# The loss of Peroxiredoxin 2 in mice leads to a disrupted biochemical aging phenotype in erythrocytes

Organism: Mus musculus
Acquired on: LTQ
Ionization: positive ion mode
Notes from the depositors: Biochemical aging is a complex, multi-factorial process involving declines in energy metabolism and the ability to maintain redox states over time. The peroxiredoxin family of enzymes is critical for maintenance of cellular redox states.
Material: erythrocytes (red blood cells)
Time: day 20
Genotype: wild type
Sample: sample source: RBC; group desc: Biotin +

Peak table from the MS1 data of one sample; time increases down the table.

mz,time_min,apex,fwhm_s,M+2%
125.2,3.51,1.2e4,8,-
101.2,3.51,1.2e4,7,-
253.1,3.51,1.1e4,21,-
342.2,3.52,1.9e4,3,-
412.5,3.52,1.6e4,3,-
666.4,3.52,1.2e4,3,-
805.3,3.52,1.2e4,4,-
141.2,3.53,1.9e4,7,-
225.1,3.53,1.5e4,10,-
370.2,3.53,1.2e4,5,-
390.4,3.53,1.1e4,6,-
411.2,3.53,7.4e4,16,-
806.5,3.53,1.1e4,2,-
266.1,3.53,1.1e4,3,-
313.0,3.54,2.7e4,8,-
389.3,3.54,2.0e4,1,-
300.1,3.54,1.7e4,6,-
282.1,3.54,1.4e4,5,-
432.3,3.54,1.3e4,5,-
590.9,3.54,1.1e4,4,-
145.1,3.55,2.6e4,11,-
276.1,3.55,1.9e4,2,-
298.1,3.55,1.7e4,3,-
404.9,3.55,1.6e4,4,-
308.1,3.55,1.5e4,2,-
564.2,3.55,1.4e4,4,-
393.2,3.55,1.3e4,5,-
451.9,3.55,1.2e4,2,-
322.1,3.55,1.1e4,5,-
601.3,3.55,1.1e4,4,-
379.8,3.55,6.5e4,2,-
316.0,3.55,5.0e4,2,-
581.1,3.55,4.9e4,2,-
382.0,3.55,4.0e4,3,-
593.3,3.55,3.9e4,2,-
610.9,3.55,3.1e4,2,-
428.2,3.55,2.9e4,4,-
429.3,3.55,2.7e4,2,-
758.4,3.55,2.6e4,4,-
430.6,3.55,2.5e4,2,-
